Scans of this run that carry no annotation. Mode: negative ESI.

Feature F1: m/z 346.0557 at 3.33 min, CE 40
78.9577	100.0,
113.9136	19.0,
247.1477	19.6,
283.3303	20.7,
301.0011	66.1,
311.0858	23.1,
346.0605	64.3

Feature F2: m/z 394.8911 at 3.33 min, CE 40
102.9482	18.8,
146.9390	22.4,
190.9296	21.9,
216.9148	11.4,
217.0597	100.0,
282.1298	12.7,
300.9786	16.1,
308.2879	14.0

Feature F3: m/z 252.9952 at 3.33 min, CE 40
73.9610	27.9,
101.9478	28.1,
151.0026	30.6,
206.9931	100.0,
252.9947	39.4

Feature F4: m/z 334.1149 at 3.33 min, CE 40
104.1173	62.8,
112.0397	100.0,
174.9572	68.4,
186.7787	57.0,
244.9334	59.2

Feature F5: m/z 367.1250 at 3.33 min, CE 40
105.0521	40.3,
131.8671	40.3,
300.9893	84.1,
367.1274	100.0

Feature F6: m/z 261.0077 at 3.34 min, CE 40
75.9787	43.6,
155.8677	48.2,
181.0511	62.7,
261.0076	100.0

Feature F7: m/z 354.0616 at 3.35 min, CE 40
79.0577	34.8,
149.9062	34.2,
162.8172	31.6,
215.1249	100.0,
290.6980	35.5,
354.0656	51.5

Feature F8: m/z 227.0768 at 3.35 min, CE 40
94.0289	29.8,
130.9828	96.7,
137.0023	23.6,
152.9176	25.9,
158.9777	100.0,
180.9143	54.3,
181.0710	73.6,
184.0603	74.9,
217.8018	74.7,
217.8270	26.2

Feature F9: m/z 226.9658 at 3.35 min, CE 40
94.0289	27.3,
101.0240	26.0,
114.9885	21.8,
130.9826	95.2,
152.9179	30.2,
158.9777	100.0,
164.9283	20.8,
180.9139	47.0,
181.0712	68.5,
184.0617	83.9

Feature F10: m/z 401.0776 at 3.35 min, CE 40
97.8643	33.3,
114.9861	28.5,
116.0665	31.1,
135.0319	100.0,
263.7318	31.8,
300.9962	84.6,
377.4399	27.7,
401.0809	70.4

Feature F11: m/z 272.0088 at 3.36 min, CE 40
87.0286	22.8,
219.9794	35.1,
220.0061	72.1,
226.0035	100.0

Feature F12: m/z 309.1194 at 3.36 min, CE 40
59.0131	27.5,
64.9454	20.7,
146.0827	30.5,
300.9664	25.1,
301.0025	54.6,
309.1222	100.0

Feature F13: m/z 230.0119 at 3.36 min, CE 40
98.0240	31.4,
99.9254	76.0,
153.9859	24.5,
181.8991	100.0,
184.8773	43.9,
185.9277	55.4,
186.0069	24.3,
186.0236	99.3,
202.8889	28.0,
212.0591	34.6

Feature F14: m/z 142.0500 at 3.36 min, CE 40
55.0135	46.3,
59.5479	49.5,
62.4347	100.0,
89.3191	49.3,
100.1894	63.1,
118.0350	53.5

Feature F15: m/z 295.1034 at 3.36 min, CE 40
59.0126	40.8,
71.0127	14.9,
85.0287	3.1,
89.0232	24.2,
101.0235	13.0,
113.0245	7.4,
119.0341	10.6,
130.9841	3.4,
158.9793	5.1,
295.1036	100.0

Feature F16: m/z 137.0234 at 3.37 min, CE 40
62.3875	100.0,
69.3715	65.0,
70.6616	48.9,
84.9702	50.1

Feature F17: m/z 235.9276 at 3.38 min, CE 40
76.9955	8.8,
87.0533	8.3,
103.9197	9.7,
109.9824	8.2,
115.0033	24.6,
120.9963	21.3,
132.9915	11.0,
152.9974	11.7,
215.8662	100.0

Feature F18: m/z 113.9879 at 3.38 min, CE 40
50.4605	67.8,
53.3474	73.8,
62.3896	69.6,
62.3929	100.0,
79.0363	65.9

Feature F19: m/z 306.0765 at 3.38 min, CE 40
95.9301	7.7,
215.0123	100.0,
300.9768	15.2,
301.0135	15.8,
306.0806	19.0

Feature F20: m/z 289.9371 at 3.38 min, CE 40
61.9876	52.8,
131.0825	46.7,
150.1530	48.7,
216.1924	100.0,
243.8825	58.5,
261.8925	75.4

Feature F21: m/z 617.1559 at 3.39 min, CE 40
186.0351	47.0,
243.8051	53.0,
300.9907	100.0,
516.0571	51.1

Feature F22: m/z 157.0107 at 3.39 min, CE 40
88.9875	3.3,
89.0232	100.0,
96.9599	5.0,
96.9692	3.8,
97.0041	9.2,
99.0084	3.5,
114.0310	8.9,
127.0041	6.5,
128.9010	4.1,
157.0146	9.2

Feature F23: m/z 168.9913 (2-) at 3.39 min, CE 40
97.0294	51.7,
120.9905	23.8,
124.9587	35.9,
125.0246	61.5,
140.9517	35.3,
148.9861	22.9,
151.0039	21.3,
168.9916	100.0,
221.5262	59.2,
300.9919	30.9

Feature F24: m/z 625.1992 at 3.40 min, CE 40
191.2064	24.9,
210.1211	24.7,
218.9821	26.3,
300.9716	100.0,
301.0134	49.3

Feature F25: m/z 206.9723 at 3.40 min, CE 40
73.0287	3.2,
75.0021	13.3,
92.9952	3.0,
118.9919	60.9,
161.0449	14.6,
162.9821	100.0,
163.0271	5.8,
206.9720	42.7

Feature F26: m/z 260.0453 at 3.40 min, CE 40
62.9249	9.9,
90.9706	12.1,
130.0865	54.5,
169.0405	9.1,
204.1483	9.8,
221.8433	19.5,
230.0358	21.9,
232.0530	13.0,
260.0456	100.0

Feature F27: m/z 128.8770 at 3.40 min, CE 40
59.3289	86.6,
69.0148	94.1,
86.5150	96.5,
88.2725	91.4,
98.5142	94.5,
99.0191	93.2,
105.3282	100.0

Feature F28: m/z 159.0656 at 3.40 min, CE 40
68.9950	3.7,
70.9977	6.4,
86.9927	12.8,
92.9954	3.7,
102.9876	30.2,
114.9877	7.8,
129.0194	4.0,
130.9826	100.0,
144.0055	4.2

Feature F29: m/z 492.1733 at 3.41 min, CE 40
102.0454	46.6,
143.0728	46.8,
184.7769	44.2,
292.9155	50.2,
300.9795	100.0,
492.1782	84.1

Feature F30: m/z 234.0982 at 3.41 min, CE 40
101.9247	33.7,
130.0873	28.7,
158.0831	37.1,
189.9464	22.7,
234.1015	100.0

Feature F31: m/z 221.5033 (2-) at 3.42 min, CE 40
59.0129	17.3,
62.4036	21.3,
103.9195	18.9,
158.9223	17.6,
161.0452	24.2,
174.9200	54.7,
192.9287	96.1,
214.9996	67.7,
215.0266	100.0,
300.9956	50.6

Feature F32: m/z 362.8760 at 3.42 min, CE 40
59.0130	45.9,
165.0081	39.4,
204.1886	29.8,
217.9420	33.0,
295.1079	100.0,
300.9811	57.7

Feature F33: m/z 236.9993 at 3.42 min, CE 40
71.0132	32.0,
103.9201	35.6,
115.0033	69.0,
120.9965	100.0,
132.9906	44.0,
146.0712	27.2,
152.9964	30.6

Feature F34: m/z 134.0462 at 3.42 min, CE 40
62.3570	81.2,
62.3604	75.2,
73.8907	54.9,
85.6011	60.3,
134.0472	100.0

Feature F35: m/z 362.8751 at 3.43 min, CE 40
62.3827	25.7,
85.2602	21.0,
99.9253	22.5,
180.4703	17.7,
216.3834	100.0,
216.4097	47.1,
295.1073	61.6,
301.0014	29.1

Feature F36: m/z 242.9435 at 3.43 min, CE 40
71.0737	3.1,
118.9667	13.2,
146.9603	69.9,
174.9555	100.0

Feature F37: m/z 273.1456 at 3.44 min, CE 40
141.0186	11.2,
145.0126	10.9,
184.0623	15.2,
216.7983	76.0,
227.0669	100.0

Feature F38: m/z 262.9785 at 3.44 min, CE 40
151.0022	98.4,
161.0029	70.6,
195.9685	73.2,
216.7651	63.6,
216.8125	100.0

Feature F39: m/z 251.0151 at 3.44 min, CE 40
51.9110	32.1,
79.0515	27.3,
121.0268	67.2,
135.1745	31.3,
137.0234	37.8,
162.9632	32.4,
183.0293	100.0,
217.0707	33.0,
217.1185	33.5,
222.9246	28.8

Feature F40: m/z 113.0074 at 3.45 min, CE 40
51.1602	67.5,
56.8850	69.9,
62.3695	100.0,
72.4882	74.2,
84.0590	66.8

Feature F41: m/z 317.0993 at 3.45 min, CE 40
89.0236	30.6,
99.9255	16.3,
103.1278	14.7,
112.9846	100.0,
208.1295	16.7,
212.2288	18.9,
248.9080	16.3,
269.2447	16.3,
301.0111	16.0

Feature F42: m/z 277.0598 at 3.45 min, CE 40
50.9907	45.3,
101.0517	44.9,
187.0259	100.0,
202.7933	52.7,
267.7053	52.0

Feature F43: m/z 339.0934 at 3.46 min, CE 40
101.0151	19.9,
115.1326	14.9,
135.9592	16.0,
217.1798	100.0,
217.2065	32.2,
220.0257	15.5,
300.9833	29.0

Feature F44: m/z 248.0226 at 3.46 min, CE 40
54.7461	5.3,
62.4295	11.8,
62.4328	5.6,
92.1336	5.3,
109.5049	5.5,
158.7578	5.2,
186.0233	8.1,
213.8203	100.0

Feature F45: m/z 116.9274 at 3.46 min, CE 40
54.9022	17.7,
75.3084	18.0,
100.3776	18.1,
116.9275	100.0

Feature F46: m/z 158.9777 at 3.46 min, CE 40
68.9950	3.9,
70.9975	5.7,
73.0289	3.4,
86.9926	11.0,
92.9954	3.3,
102.9875	32.5,
114.9876	8.6,
129.0185	5.0,
130.9826	100.0,
158.9793	6.7

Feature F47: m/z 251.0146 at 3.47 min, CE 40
52.0416	30.6,
60.9905	24.0,
79.0406	29.3,
121.0270	49.7,
137.0227	49.9,
183.0290	100.0,
194.9273	33.7,
222.9225	30.3

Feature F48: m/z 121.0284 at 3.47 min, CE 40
53.2150	6.2,
62.1738	5.7,
62.3894	8.2,
121.0284	100.0

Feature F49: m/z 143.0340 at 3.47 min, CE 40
99.1088	100.0,
116.2482	92.7,
122.3032	83.0

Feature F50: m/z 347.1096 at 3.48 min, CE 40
70.0289	23.0,
172.0621	32.8,
271.7962	14.7,
300.9944	39.7,
347.1098	100.0

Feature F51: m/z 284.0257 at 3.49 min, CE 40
98.9561	26.8,
108.0968	14.7,
114.9519	44.1,
116.8751	13.4,
142.9474	38.0,
218.1987	36.7,
218.2256	62.7,
229.1532	14.6,
256.0310	100.0

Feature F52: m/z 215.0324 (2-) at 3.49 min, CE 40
62.4516	23.8,
71.0130	15.1,
126.9127	37.0,
142.9078	22.6,
158.9032	16.7,
170.9042	39.2,
213.3481	99.7,
213.3743	100.0,
300.9723	24.9,
301.0121	20.7

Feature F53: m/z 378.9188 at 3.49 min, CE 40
153.9230	39.6,
174.9573	100.0,
350.1459	39.8

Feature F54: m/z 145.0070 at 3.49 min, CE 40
58.4102	51.6,
62.4142	100.0,
69.8572	53.5,
72.8239	48.2,
83.4065	44.9,
101.7525	45.5,
110.5743	48.6,
114.1555	45.2

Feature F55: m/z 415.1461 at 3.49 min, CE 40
68.1280	27.7,
72.0067	27.5,
84.1267	34.9,
214.3904	100.0,
214.4340	57.8,
214.4903	31.1,
221.5111	56.0,
221.5346	80.1,
300.9906	41.5

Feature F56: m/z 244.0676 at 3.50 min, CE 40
130.0872	12.6,
216.0755	46.9,
217.7471	100.0

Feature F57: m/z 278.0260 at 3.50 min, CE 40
66.9976	49.0,
96.1150	56.6,
100.0403	88.7,
142.0514	100.0

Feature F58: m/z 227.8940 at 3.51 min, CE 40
52.3382	11.9,
62.4138	10.7,
67.8715	10.5,
83.4296	12.1,
131.9857	13.8,
134.5287	15.2,
184.5054	10.8,
187.8103	11.4,
214.4593	100.0,
214.4858	51.3

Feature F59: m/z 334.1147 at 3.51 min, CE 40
88.9163	8.7,
112.0399	23.0,
209.9546	7.4,
214.9663	100.0,
249.1634	8.1,
266.0927	8.9,
275.7847	10.2,
300.9806	28.1

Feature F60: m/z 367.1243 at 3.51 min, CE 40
106.8945	9.3,
216.0134	100.0,
300.0373	11.2,
300.9673	14.8,
301.0043	24.2,
367.1278	20.2

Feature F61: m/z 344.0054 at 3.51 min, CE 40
186.0233	88.7,
215.2224	41.5,
215.2749	100.0,
276.0207	49.7,
300.9792	81.9,
344.0003	47.2

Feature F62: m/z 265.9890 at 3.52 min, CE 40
107.0357	3.6,
130.0875	3.1,
133.0152	5.1,
134.0463	100.0,
150.0415	14.5,
219.8450	9.3,
219.9863	5.6

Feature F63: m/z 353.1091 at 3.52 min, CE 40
75.0060	60.5,
107.8994	56.4,
108.0440	51.9,
301.0018	100.0,
320.1857	59.9

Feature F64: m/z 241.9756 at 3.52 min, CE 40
53.9855	18.8,
78.9578	100.0,
96.0003	20.5,
103.9196	19.8,
109.8760	19.0,
153.9971	20.1,
197.9690	21.9,
197.9880	69.2

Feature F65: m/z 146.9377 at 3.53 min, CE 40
65.0302	76.1,
106.8438	100.0,
133.3882	75.2

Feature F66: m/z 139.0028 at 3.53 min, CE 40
62.3693	100.0,
73.8295	71.9,
94.8488	74.1,
115.9472	70.4

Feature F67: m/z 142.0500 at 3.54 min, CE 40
62.3845	72.5,
62.3878	100.0,
69.1545	63.0,
69.6900	53.5,
85.0117	61.2,
86.5075	56.2,
100.5507	54.4,
102.6500	53.9

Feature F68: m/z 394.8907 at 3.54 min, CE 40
51.2501	17.5,
62.3468	17.7,
64.1526	17.3,
80.7876	19.0,
86.5029	18.3,
146.9389	33.5,
171.4837	20.2,
190.9303	31.9,
218.5271	100.0,
300.9760	19.3

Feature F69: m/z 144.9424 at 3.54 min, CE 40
51.8879	47.2,
62.4060	100.0,
87.9641	52.0,
96.2752	52.5

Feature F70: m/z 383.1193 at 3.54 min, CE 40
217.0433	48.4,
217.0695	100.0,
300.9844	48.0,
314.9914	16.0

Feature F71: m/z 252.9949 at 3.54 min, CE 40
119.0117	64.6,
163.0023	100.0,
197.8116	38.5,
206.9920	61.8,
217.0517	86.5

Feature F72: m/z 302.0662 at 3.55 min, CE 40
87.9432	48.4,
122.0656	45.6,
302.0703	100.0

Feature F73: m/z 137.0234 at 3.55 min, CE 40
55.3386	89.5,
62.3721	100.0,
117.1553	77.2

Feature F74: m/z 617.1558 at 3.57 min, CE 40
147.1726	18.7,
192.0545	15.5,
300.9939	100.0,
365.4189	16.3,
434.3007	17.3,
554.9760	18.5

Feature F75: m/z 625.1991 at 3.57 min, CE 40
216.9454	100.0,
216.9707	27.4,
279.2245	15.1,
300.9861	42.6,
308.1617	16.4,
542.7147	19.8

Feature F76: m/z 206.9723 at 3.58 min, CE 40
73.0288	3.4,
75.0020	12.6,
92.9955	3.5,
118.9919	60.9,
139.0020	3.4,
161.0446	14.6,
162.9821	100.0,
206.9720	45.9

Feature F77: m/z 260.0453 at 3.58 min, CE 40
130.0868	61.4,
230.0365	27.7,
232.0527	18.0,
260.0450	100.0

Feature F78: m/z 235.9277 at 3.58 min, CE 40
57.0782	26.7,
91.1024	33.0,
103.9200	54.5,
115.0035	78.2,
120.9969	100.0,
188.0943	32.1

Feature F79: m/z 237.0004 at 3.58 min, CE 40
71.0126	35.9,
103.9195	38.3,
111.1400	35.8,
115.0028	85.8,
120.9963	100.0,
132.9910	39.6,
152.9975	57.1,
162.8727	37.1,
181.1264	39.8

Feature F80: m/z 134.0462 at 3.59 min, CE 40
59.3484	47.5,
62.4197	100.0,
89.2245	50.0,
92.2859	46.9,
134.0466	93.2

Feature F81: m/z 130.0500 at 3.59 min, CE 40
62.4118	100.0,
74.0164	44.7,
76.8561	52.3

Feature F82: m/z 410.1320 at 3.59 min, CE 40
53.0527	53.7,
57.0828	53.6,
143.0347	100.0,
300.9985	72.4

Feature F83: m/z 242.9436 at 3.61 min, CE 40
93.1143	3.5,
118.9666	12.6,
146.9604	67.8,
161.1292	3.5,
174.9553	100.0,
215.1015	3.2

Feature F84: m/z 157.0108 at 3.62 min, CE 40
78.9588	3.8,
88.9874	4.0,
89.0232	100.0,
96.9600	7.0,
97.0040	8.0,
114.0310	5.2,
127.0041	5.9,
128.9007	4.4

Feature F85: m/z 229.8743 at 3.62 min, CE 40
99.9254	50.8,
102.9484	34.7,
144.9916	27.9,
181.8991	100.0,
185.9272	53.5,
186.0240	99.5,
202.8878	29.7,
212.0580	38.7

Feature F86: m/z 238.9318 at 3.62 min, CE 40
102.9566	28.6,
112.9857	11.1,
210.8974	28.2,
216.2264	100.0,
224.9986	14.2

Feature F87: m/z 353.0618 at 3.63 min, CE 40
98.1225	38.8,
142.0670	42.6,
295.1049	57.1,
300.9897	100.0,
353.0626	52.4

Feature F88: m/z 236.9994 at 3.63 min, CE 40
103.9199	85.2,
115.0034	97.3,
120.9966	100.0,
152.9986	58.1,
219.8426	64.0

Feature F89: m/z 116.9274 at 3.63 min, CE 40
50.4713	22.8,
57.2629	22.3,
62.3587	35.4,
93.0349	25.8,
116.9288	100.0

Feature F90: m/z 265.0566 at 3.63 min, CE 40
59.0130	62.8,
71.0130	58.0,
89.0237	80.9,
112.9857	83.8,
152.8945	100.0,
216.7696	63.7

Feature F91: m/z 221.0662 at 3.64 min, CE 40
64.0472	12.1,
174.9205	49.0,
192.9281	100.0,
202.9153	14.1,
221.0684	18.3

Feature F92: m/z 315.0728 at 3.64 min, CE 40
56.7857	34.2,
108.0212	48.8,
118.4713	33.1,
198.4518	35.5,
215.6972	35.0,
215.7425	42.6,
221.5148	66.3,
221.5380	100.0,
300.9877	35.3,
315.0760	90.8

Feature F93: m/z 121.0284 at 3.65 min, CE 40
93.8733	8.0,
121.0284	100.0

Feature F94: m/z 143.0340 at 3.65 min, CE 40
53.3058	85.6,
55.7939	98.0,
59.3731	83.5,
63.7964	100.0,
64.3864	91.8,
88.1446	95.9,
112.8921	94.5

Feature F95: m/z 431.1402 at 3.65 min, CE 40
59.0130	53.8,
89.0239	100.0,
153.9240	47.7,
214.1731	66.8,
214.2202	97.9,
300.9669	56.0,
375.8557	49.8

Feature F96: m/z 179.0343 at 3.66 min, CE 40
59.0128	4.9,
71.0128	4.7,
87.0081	3.8,
89.0239	3.6,
90.9969	40.0,
122.9591	3.7,
134.9869	100.0,
150.9531	9.6,
179.0342	6.4

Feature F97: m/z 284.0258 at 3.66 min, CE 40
98.9564	39.6,
103.9208	28.2,
114.9516	37.3,
142.9463	38.5,
241.1460	20.7,
256.0302	100.0

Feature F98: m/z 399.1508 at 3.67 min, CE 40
51.9186	37.6,
69.9218	36.8,
71.0127	56.8,
101.0235	42.9,
102.9190	44.8,
237.0993	62.1,
300.9822	51.8,
399.1541	100.0

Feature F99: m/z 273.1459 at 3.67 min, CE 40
62.3823	26.2,
76.9267	20.1,
216.3387	90.1,
216.3657	100.0,
235.9059	24.7

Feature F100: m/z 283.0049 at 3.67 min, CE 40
69.0331	29.1,
72.8761	33.3,
90.0242	36.3,
150.0430	66.3,
151.0268	100.0,
151.0460	73.2,
268.0412	51.0

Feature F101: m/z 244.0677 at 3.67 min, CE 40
57.0136	37.5,
58.9587	31.5,
216.0742	100.0,
228.7371	35.6,
244.0688	77.4

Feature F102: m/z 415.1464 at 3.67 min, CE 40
52.0528	6.9,
55.9431	7.2,
117.8835	7.3,
213.9661	19.9,
213.9917	100.0,
300.9969	31.4,
337.2382	7.7,
369.1439	8.3

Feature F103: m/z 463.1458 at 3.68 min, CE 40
104.1096	51.8,
213.0558	52.2,
213.9467	91.3,
213.9995	100.0,
214.0559	45.1,
300.9806	63.6,
378.2193	56.0

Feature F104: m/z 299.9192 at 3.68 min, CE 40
62.4106	8.1,
97.4297	6.9,
129.5682	6.5,
179.4592	6.9,
187.9434	8.3,
214.4713	100.0,
231.9341	10.4

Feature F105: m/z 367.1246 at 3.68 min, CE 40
59.0128	43.7,
179.9631	38.8,
214.9142	60.8,
214.9706	100.0,
215.0221	52.7,
220.1519	41.0,
314.0638	44.8,
367.1296	89.5

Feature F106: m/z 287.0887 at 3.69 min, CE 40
75.9271	29.8,
109.8812	27.9,
116.8510	28.8,
167.0472	50.7,
168.8637	31.8,
216.2585	50.9,
241.0862	100.0,
243.7321	28.4,
275.3387	30.7,
287.0919	64.7

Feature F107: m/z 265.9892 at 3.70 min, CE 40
92.9193	12.6,
108.0199	15.5,
133.0156	26.2,
134.0464	70.9,
150.0412	100.0,
176.0592	18.5,
198.0758	13.3,
219.8446	76.5,
219.9851	20.3,
237.9964	13.7

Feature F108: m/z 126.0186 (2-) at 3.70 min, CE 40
55.5951	11.5,
56.4286	10.1,
62.3817	17.5,
79.3996	10.5,
128.5851	9.7,
137.0247	10.6,
140.6741	10.3,
152.6880	10.4,
216.3966	100.0

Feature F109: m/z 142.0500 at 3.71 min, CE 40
62.3862	100.0,
73.5563	53.8,
74.7851	62.6,
79.5100	59.7

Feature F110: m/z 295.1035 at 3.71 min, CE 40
59.0126	36.7,
67.9683	2.1,
71.0126	17.2,
85.0289	4.0,
89.0232	21.8,
101.0230	14.3,
113.0246	10.4,
119.0336	10.7,
158.9789	6.0,
295.1036	100.0

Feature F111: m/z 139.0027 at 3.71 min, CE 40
50.7823	83.7,
57.2366	100.0,
60.3163	93.2,
73.0875	92.8

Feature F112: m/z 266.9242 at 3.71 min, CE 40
66.0467	13.6,
88.9139	11.9,
135.0300	100.0,
144.9573	12.6,
151.0264	26.2,
170.9426	13.8,
198.9369	15.0,
219.1722	58.2

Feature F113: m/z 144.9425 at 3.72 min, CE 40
50.0647	93.1,
77.1556	96.5,
81.7980	94.9,
89.7976	99.7,
97.7689	100.0,
115.6409	95.4

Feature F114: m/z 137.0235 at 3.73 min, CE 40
58.7710	68.2,
59.1810	64.2,
59.5150	72.1,
62.3734	100.0,
75.0592	62.3,
88.7726	73.5,
91.3697	88.6

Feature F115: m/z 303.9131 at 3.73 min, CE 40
61.9876	42.0,
67.9808	47.0,
121.1499	42.6,
300.9810	100.0,
301.0137	64.8

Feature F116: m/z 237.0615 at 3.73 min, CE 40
104.9957	100.0,
132.9911	84.0,
152.9980	65.6,
218.9194	64.2

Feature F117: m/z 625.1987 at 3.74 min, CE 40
52.3286	8.5,
62.3930	14.5,
64.0178	8.6,
75.0695	8.9,
136.6037	8.3,
186.3635	9.3,
199.6709	9.4,
215.6383	100.0,
300.9983	25.7

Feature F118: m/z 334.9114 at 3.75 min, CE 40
170.9418	18.0,
198.9379	27.7,
234.1943	15.7,
300.9990	100.0

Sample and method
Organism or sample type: Triticum aestivum
Mass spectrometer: Thermo Q Exactive HF-X Orbitrap
Study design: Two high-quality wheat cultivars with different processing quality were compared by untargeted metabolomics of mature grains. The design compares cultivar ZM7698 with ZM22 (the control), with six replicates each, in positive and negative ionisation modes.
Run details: material: grain; extract: 80% methanol; strain: Zhengmai 7698; method: negative polarity, C18; chromatography: Reversed phase; Thermo Hypersil GOLD C18 (100 x 2.1mm, 1.9um)
Dataset: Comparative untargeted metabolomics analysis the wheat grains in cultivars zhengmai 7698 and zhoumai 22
